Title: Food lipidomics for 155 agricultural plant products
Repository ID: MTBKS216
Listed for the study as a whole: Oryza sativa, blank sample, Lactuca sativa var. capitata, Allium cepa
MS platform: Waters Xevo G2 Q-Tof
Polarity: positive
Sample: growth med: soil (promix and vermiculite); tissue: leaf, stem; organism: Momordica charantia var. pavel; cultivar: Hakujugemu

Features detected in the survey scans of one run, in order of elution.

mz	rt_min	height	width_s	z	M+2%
111.092	10.33	1.5e3	9	-	-
427.381	10.33	7.2e2	2	-	-
155.122	10.33	4.1e2	2	-	-
129.101	10.33	7.1e2	2	-	-
873.571	10.33	4.2e2	2	-	-
170.124	10.34	7.3e2	3	-	-
137.104	10.34	5.9e2	3	-	-
279.160	10.34	4.5e2	3	-	-
111.088	10.34	4.4e2	2	-	-
137.108	10.35	3.6e2	7	-	-
1286.065	10.35	3.3e2	2	-	-
872.569	10.35	7.3e2	5	-	-
712.494	10.35	6.6e2	8	-	-
450.356	10.35	4.9e2	4	-	-
871.554	10.36	8.1e2	3	-	-
1573.449	10.36	3.8e2	2	-	-
536.445	10.37	8.3e2	4	-	-
537.441	10.37	3.8e2	4	-	-
207.160	10.37	5.5e2	8	-	-
114.094	10.38	8.0e2	3	-	-
871.585	10.38	1.0e3	2	-	-
151.124	10.38	6.2e2	13	-	-
188.963	10.38	5.9e2	2	-	-
392.287	10.38	4.3e2	4	-	-
756.569	10.38	4.2e2	3	-	-
338.343	10.38	3.5e2	3	-	-
695.470	10.38	3.3e2	2	1	-
960.896	10.39	3.8e2	7	-	-
183.146	10.40	7.3e2	3	-	-
156.137	10.40	3.6e2	2	-	-
199.172	10.41	5.9e2	2	-	-
923.857	10.41	3.6e2	3	-	-
129.104	10.41	5.2e2	9	-	-
427.379	10.41	3.9e2	3	-	-
922.877	10.41	3.3e2	3	-	-
139.123	10.41	6.7e2	2	-	-
714.522	10.41	4.2e2	3	-	-
171.147	10.42	9.4e2	2	-	-
690.502	10.42	7.3e2	2	-	-
537.434	10.42	4.4e2	4	-	-
935.896	10.42	3.5e2	4	-	-
712.472	10.42	3.3e2	5	-	-
121.123	10.43	5.2e2	1	-	-
207.164	10.43	4.0e2	2	-	-
922.910	10.43	3.4e2	3	-	-
908.512	10.43	4.5e2	2	-	-
871.574	10.44	1.6e3	4	-	-
149.024	10.44	9.1e2	7	-	-
893.543	10.44	8.2e2	4	1	52
908.533	10.44	6.1e2	3	-	-
712.498	10.44	5.7e2	3	-	-
392.291	10.44	5.7e2	3	-	-
690.495	10.44	5.3e2	2	-	-
778.536	10.44	4.6e2	4	-	-
784.574	10.44	4.3e2	2	-	-
139.127	10.44	3.9e2	1	-	-
279.162	10.44	3.7e2	3	-	-
167.034	10.44	3.6e2	2	-	-
756.560	10.44	7.1e2	4	-	-
895.876	10.44	6.8e2	4	-	-
936.911	10.44	4.4e2	2	1	-
873.585	10.44	3.5e2	2	-	-
894.897	10.45	1.1e3	3	1	-
199.171	10.45	5.2e2	3	-	-
710.472	10.45	4.8e2	3	-	-
907.527	10.45	5.7e2	3	-	-
923.886	10.45	4.2e2	3	-	-
688.495	10.45	1.2e3	6	-	-
894.882	10.46	1.3e3	4	-	-
713.503	10.46	4.1e2	2	-	-
301.217	10.46	4.1e2	2	-	-
693.449	10.47	4.9e2	11	-	-
183.149	10.48	8.2e2	12	-	-
536.429	10.48	6.2e2	2	-	-
895.539	10.48	3.5e2	2	-	-
895.893	10.48	8.0e2	3	-	-
894.559	10.48	3.4e2	2	-	-
886.842	10.48	1.1e3	5	-	-
536.444	10.48	5.5e2	2	-	-
936.929	10.48	4.8e2	2	-	-
756.546	10.48	4.8e2	2	-	-
690.511	10.48	4.7e2	3	1	-
427.382	10.48	4.0e2	3	-	-
894.521	10.48	3.9e2	3	-	-
279.158	10.49	4.8e2	5	-	-
691.505	10.49	3.7e2	3	-	-
149.931	10.49	1.1e3	7	-	-
688.487	10.49	1.1e3	3	1	-
1036.933	10.49	3.7e2	1	-	-
147.933	10.50	1.1e3	9	-	-
894.894	10.50	8.2e2	1	-	-
922.880	10.50	4.7e2	4	1	-
172.174	10.50	4.2e2	2	-	-
188.957	10.50	9.1e2	3	-	-
450.358	10.50	4.7e2	3	-	-
895.876	10.50	3.9e2	2	-	-
928.878	10.50	3.4e2	4	-	-
690.502	10.51	8.1e2	1	-	-
887.843	10.51	5.8e2	7	-	-
207.156	10.51	4.1e2	2	-	-
